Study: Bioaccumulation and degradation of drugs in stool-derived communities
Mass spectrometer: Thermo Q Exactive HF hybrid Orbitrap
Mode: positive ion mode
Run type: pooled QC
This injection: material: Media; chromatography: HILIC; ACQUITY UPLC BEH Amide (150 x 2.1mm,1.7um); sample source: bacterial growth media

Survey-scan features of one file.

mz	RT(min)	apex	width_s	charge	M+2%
373.245	2.48	1.2e6	4	-	-
141.066	2.48	1.1e6	3	-	-
698.408	2.48	9.2e5	3	1	-
226.082	2.48	6.6e5	2	-	-
620.272	2.48	6.6e5	2	-	-
218.102	2.48	6.2e5	2	-	-
446.261	2.48	5.7e5	2	-	-
294.154	2.48	4.7e5	2	-	-
226.119	2.48	4.5e5	2	-	-
385.208	2.48	4.5e5	2	-	-
238.107	2.48	4.4e5	2	-	-
288.679	2.48	3.4e5	2	-	-
316.151	2.48	3.4e5	3	-	-
484.241	2.48	3.2e5	2	-	-
123.056	2.48	3.1e5	4	-	-
225.121	2.49	4.4e6	3	1	-
686.399	2.49	3.9e6	2	1	6
245.161	2.49	2.2e6	2	-	-
681.322	2.49	2.2e6	3	1	-
780.391	2.49	1.8e6	3	1	-
74.097	2.49	1.6e6	4	-	-
328.139	2.49	1.2e6	3	-	-
89.071	2.49	1.1e6	2	-	-
310.174	2.49	1.1e6	2	-	-
122.064	2.49	9.9e5	2	-	-
354.200	2.49	9.6e5	3	-	-
183.113	2.49	9.5e5	2	-	-
156.077	2.49	7.5e5	2	-	-
311.122	2.49	7.5e5	1	-	-
224.176	2.49	7.2e5	2	-	-
720.391	2.49	5.3e5	1	-	-
588.304	2.49	5.3e5	2	1	-
296.158	2.49	4.8e5	1	-	-
159.077	2.49	4.7e5	2	-	-
105.037	2.49	4.4e5	2	-	-
322.175	2.49	3.2e5	2	-	-
551.300	2.50	1.6e6	2	2	-
708.381	2.50	1.3e6	2	1	-
573.282	2.50	1.2e6	2	2	-
222.121	2.50	1.1e6	2	-	-
181.058	2.50	8.2e5	2	-	-
134.113	2.50	5.5e5	2	-	-
140.068	2.50	4.3e6	2	-	-
243.134	2.50	1.4e6	3	1	-
247.103	2.50	1.4e6	4	-	-
525.267	2.50	1.3e6	3	1	-
607.276	2.51	1.2e6	2	-	-
547.249	2.51	1.0e6	3	1	-
315.091	2.51	8.0e5	4	-	-
201.087	2.51	7.0e5	2	-	-
259.103	2.51	6.0e5	3	-	-
245.090	2.51	5.9e5	2	-	-
267.072	2.51	5.9e5	2	-	-
350.121	2.51	5.8e5	4	-	-
569.232	2.51	4.9e5	3	-	-
641.770	2.51	3.8e5	2	2	-
383.078	2.51	3.8e5	3	-	-
709.257	2.51	3.5e5	2	-	-
327.091	2.51	3.3e5	2	-	-
362.020	2.52	2.9e6	2	1	-
245.051	2.52	2.4e6	2	-	-
294.033	2.52	1.9e6	2	-	-
313.038	2.52	1.4e6	2	-	-
381.026	2.52	1.2e6	2	-	-
136.076	2.52	1.1e6	3	-	-
430.008	2.52	7.7e5	2	-	-
838.838	2.52	5.5e5	3	-	-
132.003	2.52	5.0e5	3	-	-
236.112	2.52	4.8e5	2	-	-
449.013	2.52	4.0e5	2	-	-
335.059	2.52	3.9e5	2	-	-
675.263	2.52	3.5e5	2	2	-
434.000	2.52	4.0e6	2	1	-
498.902	2.52	3.9e6	3	1	-
501.988	2.52	2.5e6	2	1	-
566.889	2.52	2.3e6	3	1	-
185.115	2.52	2.1e6	4	1	-
569.975	2.52	1.4e6	2	1	-
634.876	2.52	1.3e6	3	-	-
702.864	2.52	1.2e6	3	-	-
301.111	2.52	9.6e5	2	-	-
637.962	2.52	8.9e5	2	-	-
165.055	2.52	8.3e5	3	-	-
437.086	2.52	8.1e5	2	-	-
770.852	2.52	7.3e5	3	-	-
705.950	2.52	7.0e5	2	-	-
176.066	2.52	6.9e5	4	-	-
369.099	2.52	5.6e5	2	-	-
215.127	2.52	5.3e5	2	-	-
105.043	2.52	5.2e5	4	-	-
505.074	2.52	5.1e5	2	-	-
703.304	2.52	4.5e5	3	-	-
773.937	2.52	4.4e5	2	-	-
203.077	2.52	4.4e5	2	-	-
163.048	2.52	4.1e5	2	-	-
497.995	2.52	4.1e5	2	-	-
118.447	2.52	3.7e5	2	-	-
841.925	2.52	3.3e5	2	-	-
126.137	2.53	4.0e6	3	-	-
86.060	2.53	3.8e6	1	-	-
170.100	2.53	1.1e6	2	-	-
573.061	2.53	6.1e5	2	-	-
523.211	2.53	3.4e5	2	-	-
236.072	2.54	1.5e6	4	-	-
369.062	2.54	1.4e6	2	-	-
399.235	2.54	9.4e5	3	-	-
80.131	2.54	7.7e5	4	-	-
284.010	2.54	6.8e5	2	-	-
206.040	2.54	5.9e5	2	-	-
381.062	2.54	5.1e5	2	-	-
331.086	2.54	4.9e5	2	-	-
437.050	2.54	4.8e5	2	-	-
338.119	2.54	4.7e5	2	-	-
589.147	2.54	4.1e5	2	-	-
146.118	2.54	4.5e6	3	1	-
70.066	2.54	3.9e6	1	-	-
377.976	2.54	2.3e6	2	-	-
301.075	2.54	2.1e6	2	-	-
445.964	2.54	1.4e6	2	-	-
180.074	2.54	1.4e6	2	-	-
216.022	2.54	1.2e6	2	-	-
277.114	2.54	9.9e5	2	-	-
513.951	2.54	7.3e5	2	-	-
345.101	2.54	6.9e5	3	-	-
313.075	2.54	6.8e5	2	-	-
263.098	2.54	6.5e5	3	-	-
363.997	2.54	6.5e5	2	-	-
519.186	2.54	6.1e5	2	-	-
275.062	2.54	5.4e5	2	-	-
394.159	2.54	5.0e5	3	-	-
424.217	2.54	5.0e5	4	-	-
218.152	2.54	4.9e5	4	-	-
402.124	2.54	4.4e5	2	-	-
581.938	2.54	4.3e5	2	-	-
449.050	2.54	3.7e5	2	-	-
274.028	2.54	3.7e5	2	-	-
398.128	2.54	3.3e5	3	-	-
252.096	2.54	3.2e5	2	-	-
343.049	2.54	3.2e5	2	-	-
233.087	2.55	4.6e6	2	1	-
148.035	2.55	3.2e6	2	-	-
228.022	2.55	2.5e6	2	-	-
296.010	2.55	1.9e6	2	-	-
499.178	2.55	1.7e6	2	1	-
279.134	2.55	1.5e6	4	-	-
497.205	2.55	1.4e6	3	1	-
521.160	2.55	9.0e5	2	-	-
491.251	2.55	8.3e5	3	-	-
380.143	2.55	8.1e5	2	-	-
296.158	2.55	8.0e5	3	-	-
274.176	2.55	7.6e5	4	-	-
249.085	2.55	7.6e5	3	-	-
340.185	2.55	5.9e5	2	-	-
348.160	2.55	5.6e5	4	-	-
318.149	2.55	4.7e5	3	-	-
372.113	2.55	3.9e5	2	-	-
304.124	2.55	3.8e5	3	-	-
184.095	2.56	3.0e6	2	-	-
221.096	2.56	2.3e6	3	-	-
227.103	2.56	2.2e6	3	1	-
311.059	2.56	1.7e6	2	-	-
255.132	2.56	1.4e6	4	-	-
229.155	2.56	1.2e6	4	-	-
376.187	2.56	1.1e6	5	-	-
318.202	2.56	1.0e6	3	-	-
225.035	2.56	1.0e6	3	-	-
209.092	2.56	9.9e5	4	-	-
393.026	2.56	9.6e5	2	-	-
402.235	2.56	8.4e5	4	-	-
382.195	2.56	7.7e5	3	-	-
271.040	2.56	7.6e5	2	-	-
326.170	2.56	7.1e5	5	-	-
173.092	2.56	7.0e5	4	-	-
379.047	2.56	6.9e5	2	-	-
68.050	2.56	6.4e5	3	-	-
467.175	2.56	6.0e5	3	-	-
384.112	2.56	5.6e5	3	-	-
528.303	2.56	5.1e5	3	-	-
143.118	2.56	5.0e5	2	-	-
536.269	2.56	4.6e5	2	-	-
215.040	2.56	4.5e5	2	-	-
300.192	2.56	4.3e5	2	-	-
373.159	2.56	3.9e5	4	-	-
290.109	2.56	3.7e5	3	-	-
513.233	2.56	3.2e5	3	-	-
187.113	2.56	3.2e5	2	-	-
475.223	2.56	2.7e6	3	1	-
247.080	2.56	2.5e6	4	-	-
100.076	2.56	2.3e6	3	-	-
325.038	2.56	2.0e6	2	-	-
530.233	2.56	1.9e6	3	1	-
167.082	2.56	1.7e6	3	-	-
303.056	2.56	1.6e6	2	-	-
360.213	2.56	1.5e6	3	-	-
272.161	2.56	1.4e6	3	-	-
626.280	2.56	1.3e6	3	1	-
501.219	2.56	1.2e6	2	-	-
514.288	2.56	1.2e6	2	1	-
84.081	2.56	1.2e6	4	-	-
245.150	2.56	9.9e5	4	-	-
523.201	2.56	8.8e5	2	-	-
372.177	2.56	7.9e5	3	-	-
330.140	2.56	7.6e5	3	-	-
126.022	2.56	7.3e5	3	-	-
555.245	2.56	6.5e5	7	-	-
593.255	2.56	6.1e5	3	-	-
552.216	2.56	5.6e5	2	-	-
374.229	2.56	5.3e5	2	-	-
344.146	2.56	5.3e5	2	-	-
80.050	2.56	4.9e5	4	-	-
212.092	2.56	4.4e5	3	-	-
356.180	2.56	4.4e5	5	-	-
163.110	2.56	3.4e5	2	-	-
69.034	2.57	3.6e6	3	-	-
354.077	2.57	2.9e6	2	-	-
101.060	2.57	2.3e6	2	-	-
205.068	2.57	2.3e6	2	-	-
358.161	2.57	2.0e6	3	-	-
199.108	2.57	1.8e6	3	-	-
138.053	2.57	1.3e6	2	-	-
571.272	2.57	1.3e6	2	-	-
316.187	2.57	1.1e6	6	-	-
628.330	2.57	1.1e6	3	-	-
445.193	2.57	8.6e5	3	1	-
231.098	2.57	8.1e5	3	-	-
186.087	2.57	7.5e5	3	-	-
153.066	2.57	7.3e5	4	-	-
358.197	2.57	6.6e5	3	-	-
418.146	2.57	5.9e5	2	-	-
650.313	2.57	5.8e5	3	-	-
328.150	2.57	5.2e5	2	-	-
518.246	2.57	5.1e5	3	-	-
383.229	2.57	4.8e5	3	-	-
546.260	2.57	4.3e5	3	-	-
375.188	2.57	4.2e5	2	-	-
429.198	2.57	4.2e5	3	-	-
597.289	2.57	3.5e5	2	-	-
433.243	2.58	2.2e6	4	1	-
371.229	2.58	2.1e6	3	1	-
277.090	2.58	1.1e6	3	-	-
326.182	2.58	7.9e5	3	-	-
477.238	2.58	7.8e5	3	-	-
243.078	2.58	7.4e5	3	-	-
244.079	2.58	5.3e5	2	-	-
116.422	2.58	4.9e5	2	-	-
244.093	2.58	3.9e5	3	-	-
393.211	2.58	3.6e5	3	-	-
225.098	2.58	4.1e6	2	1	-
312.153	2.58	3.0e6	2	-	-
316.137	2.58	2.5e6	4	-	-
229.118	2.58	2.2e6	3	-	-
274.091	2.58	1.7e6	2	-	-
327.117	2.58	1.5e6	2	-	-
379.196	2.58	1.3e6	2	-	-
359.229	2.58	1.2e6	3	-	-
365.180	2.58	1.2e6	2	-	-
128.071	2.58	1.1e6	10	-	-
276.145	2.58	1.1e6	3	-	-
499.221	2.58	9.2e5	2	-	-
553.335	2.58	9.1e5	3	-	-
275.101	2.58	8.4e5	2	-	-
381.211	2.58	8.1e5	2	-	-
281.113	2.58	7.3e5	2	-	-
273.088	2.58	6.6e5	2	-	-
575.316	2.58	5.9e5	2	-	-
395.190	2.58	5.4e5	2	-	-
351.165	2.58	4.4e5	6	-	-
102.092	2.58	3.8e5	15	-	-
252.109	2.59	4.8e6	4	-	-
706.375	2.59	4.3e6	2	1	-
144.102	2.59	4.0e6	2	-	-
253.119	2.59	3.5e6	2	1	-
356.145	2.59	3.0e6	2	1	-
325.149	2.59	2.2e6	2	-	-
281.075	2.59	2.1e6	2	-	-
329.182	2.59	2.1e6	5	1	-
295.129	2.59	2.0e6	2	-	-
282.143	2.59	1.9e6	8	-	-
354.165	2.59	1.8e6	2	-	-
607.307	2.59	1.7e6	2	1	-
148.097	2.59	1.4e6	4	-	-
557.819	2.59	1.4e6	2	2	-
342.164	2.59	1.1e6	2	-	-
330.130	2.59	1.1e6	2	-	-
378.127	2.59	1.0e6	2	-	-
472.205	2.59	9.7e5	2	-	-
421.256	2.59	9.4e5	1	-	-
510.233	2.59	8.3e5	3	-	-
368.180	2.59	7.8e5	3	-	-
334.197	2.59	7.7e5	6	-	-
111.590	2.59	6.9e5	3	-	-
329.219	2.59	6.8e5	2	-	-
347.156	2.59	6.6e5	2	-	-
324.155	2.59	6.5e5	3	-	-
198.097	2.59	6.3e5	3	-	-
339.165	2.59	5.9e5	5	-	-
462.233	2.59	5.5e5	2	-	-
132.077	2.59	5.4e5	2	-	-
174.087	2.59	5.2e5	5	-	-
144.066	2.59	5.0e5	4	-	-
774.904	2.59	4.6e5	3	-	-
419.244	2.59	4.5e5	3	-	-
367.196	2.59	4.3e5	4	-	-
353.180	2.59	4.1e5	7	-	-
380.182	2.59	4.0e5	3	-	-
451.217	2.59	4.0e5	2	-	-
742.399	2.59	3.8e5	2	-	-
160.097	2.59	3.4e5	4	-	-
493.239	2.59	3.4e5	2	-	-
585.325	2.60	4.5e6	3	1	-
320.182	2.60	4.2e6	4	1	-
207.080	2.60	3.0e6	2	-	-
346.198	2.60	2.8e6	2	-	-
690.344	2.60	2.4e6	2	1	-
728.306	2.60	2.4e6	3	1	-
310.176	2.60	1.4e6	3	-	-
102.055	2.60	1.2e6	2	-	-
330.166	2.60	1.0e6	2	-	-
479.298	2.60	9.1e5	2	-	-
430.267	2.60	8.3e5	2	-	-
470.334	2.60	7.7e5	3	-	-
561.286	2.60	6.7e5	2	1	-
229.129	2.60	5.8e5	2	-	-
677.398	2.60	4.9e5	2	-	-
395.203	2.60	4.8e5	4	-	-
208.181	2.60	4.7e5	3	-	-
88.076	2.60	4.5e5	11	-	-
173.129	2.60	3.4e5	7	-	-
668.362	2.60	4.5e6	2	1	8
488.251	2.60	3.1e6	3	1	-
134.081	2.60	3.0e6	2	-	-
664.328	2.60	1.8e6	2	1	-
251.106	2.60	1.7e6	2	-	-
345.213	2.60	1.5e6	3	-	-
471.189	2.60	1.3e6	2	-	-
776.346	2.60	9.1e5	2	-	-
291.155	2.60	8.1e5	4	-	-
366.165	2.60	7.3e5	2	-	-
293.113	2.60	6.5e5	2	-	-
365.192	2.60	5.8e5	3	-	-
316.127	2.60	5.4e5	3	-	-
542.246	2.60	5.3e5	2	-	-
429.234	2.60	5.1e5	3	-	-
227.139	2.60	4.7e5	3	-	-
180.087	2.60	4.6e5	2	-	-
375.224	2.60	4.3e5	5	-	-
401.240	2.60	4.3e5	5	-	-
437.215	2.61	4.8e6	2	1	-
79.022	2.61	4.5e6	6	-	-
294.145	2.61	4.3e6	2	1	-
129.102	2.61	3.4e6	2	-	-
454.266	2.61	2.7e6	2	1	-
127.050	2.61	2.5e6	2	-	-
603.314	2.61	2.2e6	4	1	-
197.090	2.61	2.2e6	2	-	-
190.107	2.61	1.6e6	3	-	-
391.198	2.61	1.4e6	2	-	-
400.219	2.61	1.2e6	7	-	-
148.043	2.61	1.1e6	2	-	-
368.230	2.61	8.9e5	4	-	-
337.161	2.61	8.0e5	2	-	-
157.097	2.61	7.2e5	5	-	-
417.234	2.61	6.1e5	6	-	-
405.180	2.61	5.5e5	2	-	-
471.220	2.61	5.4e5	2	-	-
298.138	2.61	5.1e5	5	-	-
527.319	2.61	4.9e5	3	-	-
284.161	2.61	3.9e5	3	-	-
245.077	2.62	4.3e6	2	-	-
283.127	2.62	3.0e6	4	1	-
351.176	2.62	2.4e6	4	1	-
401.287	2.62	2.2e6	5	1	-
387.272	2.62	2.0e6	2	1	-
304.187	2.62	2.0e6	3	-	-
578.249	2.62	1.7e6	2	1	-
302.171	2.62	1.5e6	3	-	-
373.208	2.62	1.2e6	5	-	-
594.325	2.62	7.7e5	2	-	-
447.245	2.62	7.5e5	3	-	-
349.208	2.62	7.0e5	2	-	-
568.273	2.62	5.7e5	2	-	-
435.246	2.62	5.6e5	2	-	-
184.072	2.62	5.4e5	2	-	-
446.261	2.62	5.2e5	2	-	-
122.081	2.62	5.0e5	2	-	-
240.134	2.62	4.8e5	2	-	-
288.119	2.62	4.6e5	2	-	-
188.105	2.62	4.6e5	2	-	-
176.105	2.62	4.6e5	2	-	-
471.256	2.62	4.3e5	3	-	-
417.192	2.62	4.1e5	2	-	-
310.140	2.62	3.9e5	5	-	-
399.224	2.62	3.3e5	2	-	-
169.097	2.62	3.7e6	3	1	-
217.082	2.62	3.2e6	2	-	-
385.220	2.62	2.1e6	2	1	-
258.145	2.62	2.1e6	2	-	-
407.229	2.62	1.8e6	2	1	-
506.299	2.62	1.2e6	4	1	-
336.159	2.62	1.2e6	2	-	-
